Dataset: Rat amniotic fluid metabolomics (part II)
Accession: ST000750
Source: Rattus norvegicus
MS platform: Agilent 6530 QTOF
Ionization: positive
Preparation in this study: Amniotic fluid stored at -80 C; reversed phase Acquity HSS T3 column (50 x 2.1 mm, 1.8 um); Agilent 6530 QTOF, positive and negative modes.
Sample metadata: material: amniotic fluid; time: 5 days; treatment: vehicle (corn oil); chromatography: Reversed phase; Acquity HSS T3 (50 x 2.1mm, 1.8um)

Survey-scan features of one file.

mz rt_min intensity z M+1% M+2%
110.009 0.49 1.1e6 - - -
151.035 0.49 5.1e5 1 18 14
111.010 0.49 1.7e5 - - -
112.007 0.49 1.5e5 1 4 1
128.019 0.49 1.2e4 - - -
66.019 0.49 9.8e3 - - -
114.988 0.49 8.6e3 - - -
223.989 0.50 8.2e4 - - -
225.988 0.50 2.8e4 - - -
224.990 0.50 2.5e4 - - -
265.015 0.50 1.5e4 - - -
146.165 0.51 7.3e4 - - -
116.072 0.51 1.4e4 - - -
84.081 0.51 9.1e3 - - -
147.113 0.52 3.8e5 1 7 -
130.086 0.52 8.0e4 1 7 -
133.097 0.52 3.1e4 - - -
215.088 0.52 1.5e4 - - -
203.223 0.52 1.5e4 1 14 -
272.945 0.53 2.7e4 1 20 17
204.957 0.53 1.6e4 - - -
373.045 0.53 1.3e4 - - -
64.016 0.53 1.3e4 - - -
509.019 0.53 1.3e4 - - -
441.031 0.53 9.9e3 - - -
169.094 0.53 6.2e4 1 7 -
531.014 0.53 2.9e4 - - -
259.064 0.53 2.5e4 1 11 -
463.027 0.53 2.3e4 - - -
408.920 0.53 2.0e4 1 19 -
395.039 0.53 1.9e4 - - -
599.001 0.53 1.7e4 - - -
340.933 0.53 1.3e4 - - -
476.907 0.53 1.0e4 - - -
802.962 0.53 1.0e4 - - -
734.975 0.53 1.0e4 - - -
544.895 0.53 9.6e3 - - -
155.079 0.53 9.6e3 - - -
680.869 0.53 9.2e3 - - -
226.952 0.54 4.3e5 1 4 1
90.977 0.54 1.7e5 - - -
158.964 0.54 1.3e5 1 2 -
430.915 0.54 8.4e4 - - -
327.052 0.54 8.2e4 1 10 -
362.927 0.54 7.2e4 - - -
498.902 0.54 4.6e4 1 8 -
242.925 0.54 3.0e4 - - -
634.876 0.54 2.7e4 - - -
294.939 0.54 2.5e4 - - -
177.061 0.54 1.0e4 1 13 -
191.077 0.55 1.0e5 1 7 -
352.899 0.55 1.9e4 - - -
164.920 0.55 1.2e4 - - -
216.923 0.56 1.1e5 - - -
218.920 0.56 3.7e4 - - -
359.165 0.56 1.1e4 - - -
473.145 0.56 9.0e3 - - -
342.870 0.56 8.9e3 - - -
573.244 0.56 8.7e3 - - -
256.823 0.58 9.5e3 - - -
197.102 0.58 2.2e4 - - -
61.023 0.63 5.2e5 1 2 -
140.047 0.63 6.4e4 1 7 -
121.051 0.63 6.3e4 1 5 -
292.177 0.63 4.0e4 1 14 -
306.192 0.63 2.8e4 1 15 -
279.170 0.63 1.8e4 - - -
496.823 0.63 8.5e3 - - -
249.134 0.63 1.3e5 1 12 -
257.125 0.63 7.2e4 - - -
132.056 0.64 5.6e5 1 5 1
203.128 0.64 1.2e5 - - -
154.037 0.64 1.0e5 - - -
320.208 0.64 4.2e4 1 17 -
136.027 0.64 3.1e4 - - -
90.036 0.64 1.8e4 - - -
176.018 0.64 1.3e4 - - -
180.993 0.64 1.1e4 - - -
138.033 0.65 1.5e5 1 7 -
283.142 0.65 3.7e4 - - -
346.225 0.65 3.3e4 - - -
275.931 0.65 9.1e3 - - -
360.240 0.65 8.8e3 - - -
116.051 0.66 1.2e6 1 6 -
70.049 0.66 2.3e5 1 5 -
275.151 0.66 9.0e4 - - -
244.058 0.66 5.1e4 - - -
160.014 0.66 3.8e4 - - -
261.193 0.66 1.5e4 - - -
162.104 0.71 2.7e4 1 10 -
61.035 0.71 2.3e4 - - -
215.009 0.72 2.0e5 1 7 -
236.991 0.72 6.5e4 1 6 -
175.110 0.72 2.6e4 - - -
258.972 0.72 1.6e4 1 9 -
451.001 0.72 1.3e4 1 17 -
429.018 0.72 1.1e4 1 16 -
472.983 0.72 8.6e3 - - -
147.103 0.73 1.9e4 - - -
147.072 0.73 1.7e4 - - -
187.055 0.76 9.0e3 - - -
135.003 0.80 4.2e4 - - -
136.061 0.82 8.5e3 - - -
130.050 0.84 4.0e5 1 6 -
152.034 0.84 1.6e5 - - -
84.044 0.84 3.4e4 1 6 -
259.092 0.84 3.2e4 1 11 -
174.015 0.84 2.2e4 - - -
303.056 0.84 1.3e4 - - -
325.038 0.84 1.1e4 1 12 -
281.074 0.84 8.7e3 - - -
140.067 0.85 1.7e4 - - -
118.086 0.86 1.2e6 1 6 -
55.054 0.86 1.9e4 - - -
155.041 0.86 1.0e4 - - -
72.081 0.87 8.3e5 1 4 -
217.067 0.88 1.1e4 - - -
204.120 0.90 2.5e4 1 10 -
148.096 0.90 2.0e4 1 10 -
189.126 0.90 1.1e4 - - -
248.064 0.91 9.4e3 1 16 -
226.077 0.92 1.6e4 - - -
192.159 0.93 1.6e5 1 10 1
112.050 0.93 1.2e4 - - -
168.065 0.93 9.7e3 - - -
158.117 0.93 1.9e5 1 9 1
180.099 0.93 2.5e4 1 11 -
173.041 0.93 9.9e3 - - -
337.210 0.93 9.4e3 1 17 -
150.057 0.96 1.1e6 1 6 5
133.031 0.96 1.7e5 1 7 -
104.052 0.96 9.7e4 1 6 5
204.062 0.96 3.9e4 - - -
174.992 0.96 1.4e4 - - -
166.058 0.96 1.3e4 - - -
56.049 0.96 1.1e4 - - -
205.029 0.96 9.1e3 - - -
182.200 0.97 5.2e4 - - -
184.081 0.97 1.0e4 - - -
110.012 0.97 8.6e3 - - -
170.014 0.98 9.6e3 - - -
154.047 0.98 3.2e4 - - -
132.072 0.99 1.4e4 - - -
114.055 0.99 9.3e3 - - -
236.997 1.00 1.0e4 - - -
215.016 1.01 9.4e4 1 8 -
123.054 1.08 1.2e5 1 8 -
172.040 1.12 3.4e4 - - -
166.069 1.14 2.0e4 1 12 -
130.050 1.17 1.7e5 1 6 -
152.031 1.17 4.0e4 - - -
84.044 1.17 1.7e4 1 8 -
91.018 1.18 1.3e4 - - -
129.052 1.18 1.4e5 - - -
255.133 1.19 9.0e3 1 19 -
132.070 1.21 1.3e4 - - -
154.046 1.23 3.0e4 1 8 -
160.106 1.25 1.2e4 1 8 -
228.083 1.28 1.3e4 - - -
218.137 1.28 8.9e3 - - -
147.043 1.28 1.0e4 1 13 -
182.080 1.29 1.7e6 1 10 1
165.053 1.29 2.7e5 - - -
136.074 1.29 1.3e5 1 9 -
204.062 1.29 4.9e4 1 13 -
123.043 1.29 1.5e4 1 11 -
208.153 1.31 1.0e4 1 11 -
116.070 1.40 3.0e4 1 8 -
138.052 1.40 1.8e4 1 9 -
154.083 1.47 3.8e4 - - -
132.102 1.48 4.2e6 1 7 -
86.097 1.48 1.8e6 1 6 -
432.238 1.48 1.1e4 - - -
231.084 1.48 1.3e4 1 14 -
134.107 1.56 2.7e4 - - -
146.081 1.56 1.1e4 - - -
218.139 1.61 9.4e3 1 14 -
130.082 1.65 1.0e4 - - -
215.028 1.65 9.6e3 - - -
131.075 1.66 1.2e5 - - -
105.528 1.66 1.4e4 - - -
152.068 1.66 1.1e4 - - -
150.051 1.66 8.7e3 2 11 -
175.048 1.67 6.2e4 1 9 -
126.038 1.67 9.6e3 1 16 -
169.049 1.74 1.9e4 1 11 -
268.104 1.75 6.8e4 1 15 2
154.050 1.77 3.1e4 - - -
153.066 1.78 6.4e4 - - -
173.042 1.78 8.9e3 - - -
168.063 1.80 2.3e4 - - -
137.046 1.80 1.1e4 - - -
162.059 1.84 1.6e5 1 8 5
294.155 1.87 8.7e3 - - -
182.079 1.90 1.2e4 1 15 -
141.959 1.93 1.8e4 - - -
169.047 2.07 1.4e4 - - -
297.103 2.09 9.1e3 - - -
147.054 2.09 6.7e4 1 7 2
247.129 2.09 3.0e4 1 14 -
125.071 2.10 9.5e3 - - -
209.092 2.16 8.4e4 1 12 7
192.065 2.16 2.3e4 1 18 -
173.078 2.24 2.2e4 1 9 -
367.151 2.25 3.3e4 1 20 4
125.986 2.33 6.6e4 - - -
84.960 2.34 2.3e4 - - -
172.977 2.35 1.1e4 1 11 -
247.093 2.45 2.3e4 1 12 -
188.033 2.47 6.8e4 1 10 -
131.016 2.47 2.9e4 1 12 -
534.165 2.47 1.5e4 1 31 8
103.022 2.47 1.1e4 1 11 -
166.052 2.48 4.8e6 1 11 1
120.048 2.48 1.0e6 1 9 -
149.025 2.48 4.2e4 1 11 3
250.003 2.48 1.0e4 - - -
122.057 2.62 3.5e5 1 6 1
100.075 2.62 1.7e5 1 6 -
199.143 2.62 8.6e4 1 12 1
221.125 2.62 8.6e4 1 12 -
283.097 2.62 1.3e4 1 16 -
184.027 2.63 1.7e4 - - -
382.164 2.63 1.0e4 1 20 -
168.063 2.76 3.0e4 - - -
232.155 2.77 6.0e4 1 13 2
141.959 2.79 1.8e4 - - -
311.124 2.79 1.4e4 1 16 6
227.655 2.82 1.5e4 2 29 -
200.072 3.11 9.1e3 - - -
384.116 3.24 1.0e4 1 18 -
220.119 3.27 1.0e6 1 10 1
242.101 3.27 6.8e5 1 10 1
461.212 3.27 2.8e5 1 21 6
477.177 3.27 1.3e5 1 20 5
129.537 3.27 1.0e5 1 2 3
239.092 3.27 7.9e4 2 22 -
150.050 3.27 6.5e4 2 13 -
483.193 3.27 1.3e4 1 23 -
202.108 3.27 1.0e4 1 14 6
258.067 3.28 3.7e4 1 11 -
130.038 3.28 1.1e4 1 5 -
157.084 3.40 4.7e4 1 8 -
146.117 3.43 9.7e3 - - -
217.104 3.54 1.1e4 1 12 -
159.091 3.56 1.1e4 - - -
205.098 3.57 1.5e6 1 15 71
188.071 3.57 6.8e5 - - -
227.080 3.57 5.4e4 1 14 68
411.183 3.57 3.5e4 1 28 35
189.069 3.58 5.1e5 1 11 1
204.124 3.58 2.6e4 - - -
409.188 3.58 2.4e4 1 33 -
146.062 3.58 8.7e3 - - -
226.105 3.59 1.6e4 - - -
384.116 3.64 1.0e4 1 19 5
139.073 3.72 1.4e4 - - -
215.097 3.75 1.2e4 1 17 -
157.084 3.76 9.1e4 1 7 -
219.055 3.76 9.1e3 1 10 -
242.102 3.85 1.6e4 1 16 -
220.120 3.86 2.8e5 1 13 1
207.109 3.89 1.6e4 1 15 -
195.113 4.13 1.3e4 1 15 -
217.097 4.28 8.6e3 1 12 -
210.044 4.30 1.5e4 - - -
157.083 4.33 2.9e4 - - -
147.057 4.36 1.7e4 1 12 -
136.074 4.45 2.3e5 1 7 1
114.092 4.45 1.3e5 1 9 -
249.158 4.45 3.2e4 1 16 -
227.176 4.45 1.3e4 1 19 -
298.098 4.46 2.9e4 1 17 7
246.170 4.55 1.8e4 1 16 -
261.145 4.57 7.2e4 1 13 2
210.044 4.70 2.5e4 - - -
251.071 4.70 1.0e4 1 15 -
180.098 4.76 1.9e4 - - -
158.117 4.77 1.0e4 - - -
261.131 4.83 9.9e3 1 13 -
183.099 4.85 1.5e4 1 11 5
228.064 4.90 1.2e4 - - -
281.100 5.00 9.0e3 1 17 -
295.130 5.03 4.0e4 1 17 3
329.111 5.05 1.1e4 1 20 11
167.013 5.05 1.0e4 - - -
84.960 5.07 4.1e4 - - -
172.977 5.09 1.3e4 - - -
125.987 5.12 1.3e5 - - -
263.128 5.22 2.9e4 1 17 -
201.066 5.25 1.4e4 - - -
121.051 5.29 9.1e5 1 7 -
139.062 5.29 8.7e5 1 7 1
138.062 5.31 1.3e4 - - -
120.054 5.32 1.1e4 - - -
167.022 5.40 1.0e4 - - -
170.028 5.45 1.6e4 - - -
197.131 5.59 9.3e3 1 14 -
413.143 5.64 1.9e4 1 20 3
245.097 6.26 1.1e4 - - -
251.104 6.46 2.6e4 1 14 3
139.112 6.61 9.0e3 - - -
197.116 6.62 1.2e5 1 11 1
283.133 7.40 1.2e4 1 18 -
329.140 7.41 8.9e3 1 23 -
211.144 7.66 9.9e3 1 14 -
146.061 7.72 2.5e4 1 15 -
168.042 7.72 1.8e4 - - -
219.100 8.29 1.6e4 1 14 -
497.926 8.34 8.8e3 3 86 -
182.565 8.48 7.5e4 1 4 3
271.080 8.49 1.7e4 1 12 -
213.566 8.49 1.3e4 - - -
343.155 8.50 4.0e4 1 23 5
329.140 8.51 4.9e5 1 20 3
283.134 8.51 2.1e5 1 20 -
311.129 8.51 2.0e5 1 20 4
715.274 8.51 1.7e5 1 43 11
285.149 8.51 1.2e5 1 19 -
369.132 8.51 1.1e5 1 21 4
712.264 8.51 9.8e4 2 88 -
267.139 8.51 8.0e4 1 18 3
539.193 8.51 6.9e4 2 66 -
234.079 8.51 3.7e4 2 30 -
239.143 8.51 3.2e4 1 21 -
386.636 8.51 2.8e4 2 53 -
364.176 8.51 2.7e4 1 23 -
183.067 8.51 1.8e4 2 19 -
212.085 8.51 1.6e4 2 25 -
885.335 8.51 1.1e4 2 104 -
299.164 8.51 1.0e4 1 21 -
366.124 8.51 6.8e4 2 44 -
265.123 8.51 1.6e4 1 21 -
431.102 8.52 2.2e4 1 26 -
427.091 8.52 1.2e4 1 23 34
203.079 8.53 1.9e4 1 7 -
331.155 8.92 4.1e4 1 23 4
235.087 8.92 1.8e4 2 31 -
285.149 8.92 1.3e4 - - -
371.148 8.92 9.9e3 1 25 -
303.159 8.92 3.3e4 1 20 3
205.568 8.92 8.7e3 2 27 -
397.161 9.36 9.9e3 1 17 31
471.198 9.93 2.6e4 1 20 35
185.115 10.05 3.8e4 1 10 2
229.142 10.22 8.3e4 1 12 2
207.159 10.22 1.2e4 1 14 5
229.142 10.37 6.9e4 1 12 2
207.160 10.37 9.8e3 1 13 -
233.079 10.64 2.6e4 1 14 4
211.095 10.76 1.7e4 1 12 4
217.048 11.15 3.6e4 1 11 -
172.977 13.66 2.1e4 - - -
225.111 13.75 2.0e4 1 13 -
241.142 14.17 2.5e4 1 13 -
209.116 14.17 1.4e4 - - -
236.162 14.50 2.1e4 1 18 -
214.180 14.50 1.3e4 1 12 -
268.189 14.52 3.0e4 1 17 2
461.149 14.54 2.7e4 1 23 5
208.076 14.54 2.4e4 2 23 -
209.118 14.54 2.2e4 1 15 5
377.196 14.54 1.8e4 1 26 -
399.179 14.54 2.2e5 1 23 4
261.111 14.55 1.2e4 1 15 -
213.147 14.64 3.6e4 1 11 -
238.178 14.69 2.7e4 1 19 -
216.196 14.69 8.6e3 1 15 -
245.080 15.01 2.0e4 1 14 -
180.136 15.26 1.6e4 1 13 -
158.154 15.27 1.7e4 1 14 -
279.160 15.34 9.2e3 1 16 -
301.142 15.35 8.8e3 1 19 -
347.223 15.45 2.2e4 1 23 5
369.205 15.46 2.2e4 1 21 -
266.173 15.85 5.1e4 1 17 3
244.191 15.85 3.0e4 1 18 3
226.180 15.85 2.3e4 1 16 -
245.115 15.90 9.3e3 1 16 -
245.099 15.99 1.7e4 1 15 -
223.118 15.99 1.2e4 1 17 -
228.196 16.16 1.1e5 1 15 2
282.205 16.17 2.0e5 1 15 2
250.178 16.17 1.1e5 1 15 2
141.959 16.46 3.4e4 - - -
409.163 16.50 8.9e3 1 23 6
182.985 16.50 9.5e3 - - -
274.274 17.04 1.6e4 1 19 -
273.110 17.05 1.0e4 1 15 -
228.136 17.15 1.1e4 1 18 -
333.168 17.32 2.9e4 1 19 -
311.187 17.32 1.5e4 1 19 7
273.147 17.34 1.3e4 1 15 -
398.243 17.34 1.2e4 1 27 -
195.103 17.38 9.0e3 - - -
290.269 17.46 1.1e4 1 22 -
333.242 17.65 9.9e3 1 25 -
295.192 17.70 8.7e3 - - -
230.248 17.71 1.0e4 1 13 -
519.330 17.90 1.0e4 1 30 7
